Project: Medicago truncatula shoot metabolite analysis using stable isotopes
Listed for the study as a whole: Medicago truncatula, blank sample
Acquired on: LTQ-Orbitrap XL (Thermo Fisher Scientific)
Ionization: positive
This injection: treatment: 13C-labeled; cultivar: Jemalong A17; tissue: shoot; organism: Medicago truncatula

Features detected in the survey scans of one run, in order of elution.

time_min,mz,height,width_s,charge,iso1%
26.38,1152.703,4.1e5,9,1,90
26.38,677.354,4.0e5,9,1,39
26.38,506.210,3.4e5,9,2,57
26.38,1151.700,3.4e5,12,-,-
26.38,1132.666,3.2e5,12,-,-
26.38,827.408,2.8e5,9,1,41
26.38,1150.697,2.6e5,12,-,-
26.38,526.723,2.5e5,9,-,-
26.38,998.617,2.5e5,19,1,100
26.38,587.315,2.3e5,12,2,93
26.38,631.349,2.3e5,9,-,-
26.38,1131.662,2.2e5,14,-,-
26.38,1149.694,2.0e5,9,-,-
26.38,1018.524,1.7e5,9,-,-
26.38,586.312,1.6e5,9,2,116
26.38,1130.659,1.5e5,14,-,-
26.38,649.360,1.4e5,9,-,-
26.38,1148.690,1.3e5,9,-,-
26.42,585.810,1.4e5,9,-,-
26.45,1105.545,3.6e5,9,1,60
26.45,800.267,1.5e5,12,-,-
26.45,801.270,1.3e5,12,1,82
26.45,799.263,1.2e5,12,-,-
26.53,665.391,6.4e5,12,1,47
26.53,965.507,6.3e5,12,1,90
26.53,971.527,6.2e5,12,1,94
26.53,501.322,5.6e5,28,1,52
26.53,968.517,5.4e5,12,1,94
26.53,797.433,5.4e5,12,1,58
26.53,813.428,5.2e5,12,1,59
26.53,975.540,4.9e5,10,1,89
26.53,522.343,3.5e5,10,-,-
26.53,651.375,3.5e5,12,1,46
26.53,980.557,3.2e5,12,1,85
26.53,681.386,3.2e5,12,1,53
26.53,455.317,3.0e5,12,1,37
26.53,523.346,2.8e5,12,-,-
26.53,106.610,2.2e5,12,-,-
26.53,524.349,2.2e5,12,-,-
26.53,499.220,2.2e5,12,2,61
26.53,982.533,2.0e5,12,1,90
26.53,997.614,2.0e5,19,-,-
26.53,525.353,1.9e5,12,-,-
26.53,988.553,1.9e5,12,-,-
26.53,985.543,1.8e5,12,1,84
26.53,833.464,1.8e5,12,1,77
26.53,996.611,1.8e5,19,-,-
26.53,526.356,1.7e5,12,-,-
26.53,839.484,1.6e5,12,-,-
26.53,1004.545,1.6e5,12,1,63
26.53,1043.439,1.6e5,12,1,66
26.53,995.607,1.5e5,19,-,-
26.53,671.411,1.5e5,12,-,-
26.53,527.360,1.4e5,12,-,-
26.53,993.570,1.4e5,12,1,88
26.53,441.161,1.4e5,12,-,-
26.53,840.488,1.4e5,10,-,-
26.53,819.448,1.4e5,10,-,-
26.53,106.721,1.3e5,12,-,-
26.53,836.474,1.3e5,12,1,81
26.53,476.337,1.3e5,10,-,-
26.53,803.454,1.2e5,12,-,-
26.53,994.604,1.2e5,12,-,-
26.53,831.457,1.2e5,12,-,-
26.57,981.468,3.8e5,12,1,55
26.57,992.417,3.3e5,12,1,55
26.57,989.557,2.0e5,12,1,71
26.57,519.734,1.8e5,14,2,69
26.57,208.191,1.5e5,14,-,-
26.57,800.443,1.3e5,14,-,-
26.57,528.363,1.2e5,12,-,-
26.61,1001.461,2.0e5,10,-,-
26.61,107.070,2.0e5,12,-,-
26.70,830.277,3.6e5,10,-,-
26.70,831.280,3.4e5,10,-,-
26.70,832.284,3.2e5,10,1,67
26.70,829.274,2.7e5,10,-,-
26.70,828.270,1.9e5,10,-,-
26.70,549.297,1.7e5,12,-,-
26.70,550.300,1.6e5,12,-,-
26.70,827.267,1.4e5,10,-,-
26.70,548.293,1.3e5,12,-,-
26.70,547.290,1.3e5,12,-,-
26.70,551.303,1.2e5,10,1,51
26.70,678.385,1.2e5,12,-,-
26.78,1027.615,5.5e5,10,1,98
26.78,987.481,5.4e5,10,1,70
26.78,1026.612,4.3e5,10,-,-
26.78,1025.609,3.5e5,10,-,-
26.78,1044.642,3.0e5,10,1,95
26.78,1004.508,2.8e5,10,1,60
26.78,1024.606,2.5e5,10,-,-
26.78,1043.639,2.0e5,10,-,-
26.78,1023.602,1.9e5,10,-,-
26.78,1042.636,1.7e5,10,-,-
26.78,825.428,1.6e5,10,-,-
26.78,513.218,1.4e5,10,2,59
26.78,533.285,1.4e5,10,2,84
26.78,999.522,1.4e5,10,1,82
26.78,325.059,1.3e5,7,-,-
26.78,996.512,1.3e5,10,1,75
26.78,861.549,1.3e5,10,-,-
26.78,534.790,1.2e5,10,2,44
26.78,1041.632,1.2e5,10,-,-
26.78,993.502,1.2e5,10,1,92
26.82,711.281,2.4e5,10,2,70
26.82,1251.566,1.4e5,10,-,-
26.82,975.518,1.4e5,7,-,-
26.82,1383.609,1.3e5,10,1,71
26.90,125.986,1.7e5,79,-,-
26.90,660.375,1.6e5,9,-,-
26.90,659.371,1.5e5,9,-,-
26.90,661.378,1.5e5,9,-,-
26.90,658.368,1.4e5,9,-,-
26.90,662.381,1.3e5,9,1,61
26.94,495.250,3.6e5,9,-,-
26.94,494.246,3.1e5,9,-,-
26.94,496.253,2.9e5,12,-,-
26.94,478.223,2.5e5,12,-,-
26.94,493.243,2.3e5,9,-,-
26.94,477.220,2.2e5,12,-,-
26.94,479.227,2.2e5,12,-,-
26.94,497.256,1.9e5,9,-,-
26.94,476.216,1.6e5,12,-,-
26.94,492.240,1.5e5,9,-,-
26.94,480.230,1.3e5,9,-,-
26.94,500.205,1.2e5,9,-,-
26.94,501.209,1.2e5,9,-,-
26.97,302.197,1.2e5,33,1,17
27.01,648.276,1.9e5,9,-,-
27.01,649.279,1.6e5,9,-,-
27.01,647.272,1.6e5,9,-,-
27.01,650.283,1.4e5,9,-,-
27.05,524.203,1.2e5,11,-,-
27.09,535.326,6.3e5,11,-,-
27.09,491.271,5.8e5,11,-,-
27.09,489.265,5.4e5,11,-,-
27.09,502.278,4.1e5,11,-,-
27.09,492.275,3.7e5,11,1,9
27.09,264.611,2.3e5,11,-,-
27.09,257.088,2.3e5,15,-,-
27.09,265.113,2.0e5,11,2,46
27.09,129.128,1.6e5,11,-,-
27.09,263.608,1.3e5,11,-,-
27.09,239.077,1.3e5,11,-,-
27.09,238.074,1.3e5,11,-,-
27.09,527.212,1.2e5,11,-,-
27.12,514.257,5.7e5,11,-,-
27.12,536.329,5.6e5,11,-,-
27.12,534.322,5.4e5,11,-,-
27.12,509.240,4.7e5,11,-,-
27.12,488.261,3.6e5,11,-,-
27.12,537.333,3.5e5,11,-,-
27.12,533.319,3.4e5,11,-,-
27.12,256.084,2.8e5,11,-,-
27.12,532.316,2.4e5,11,-,-
27.12,487.258,2.4e5,11,-,-
27.12,501.275,2.1e5,11,-,-
27.12,255.081,2.1e5,11,-,-
27.12,264.109,1.8e5,11,-,-
27.12,111.117,1.8e5,11,-,-
27.12,507.234,1.7e5,11,2,34
27.12,254.078,1.6e5,11,-,-
27.12,683.401,1.6e5,9,1,37
27.12,486.255,1.5e5,11,-,-
27.12,531.312,1.4e5,11,-,-
27.12,528.215,1.4e5,11,-,-
27.12,700.428,1.3e5,9,1,47
27.12,237.070,1.3e5,11,-,-
27.12,258.091,1.2e5,17,-,-
27.16,572.249,1.7e5,9,2,61
27.19,1014.649,1.7e5,11,1,88
27.19,1013.645,1.4e5,11,-,-
27.23,1251.566,3.6e5,9,1,65
27.23,1268.593,2.6e5,9,1,67
27.23,645.260,2.0e5,11,2,78
27.23,177.149,1.9e5,13,-,-
27.27,597.317,4.9e5,11,-,-
27.27,595.311,3.8e5,8,-,-
27.27,606.286,3.6e5,8,-,-
27.27,596.314,3.5e5,11,-,-
27.27,605.283,3.4e5,11,-,-
27.27,594.307,3.0e5,11,-,-
27.27,607.289,2.8e5,11,1,48
27.27,593.304,2.7e5,11,-,-
27.27,604.279,2.5e5,11,-,-
27.27,592.301,2.3e5,11,-,-
27.27,593.220,1.9e5,11,-,-
27.27,507.386,1.8e5,8,-,-
27.27,591.297,1.7e5,8,-,-
27.27,603.276,1.6e5,8,-,-
27.27,508.389,1.6e5,8,-,-
27.27,506.382,1.4e5,8,-,-
27.27,509.392,1.4e5,8,1,34
27.30,561.192,6.6e5,11,-,-
27.30,566.209,5.0e5,11,-,-
27.30,562.196,4.9e5,11,-,-
27.30,565.206,4.7e5,11,-,-
27.30,564.203,4.7e5,11,-,-
27.30,563.199,4.5e5,11,-,-
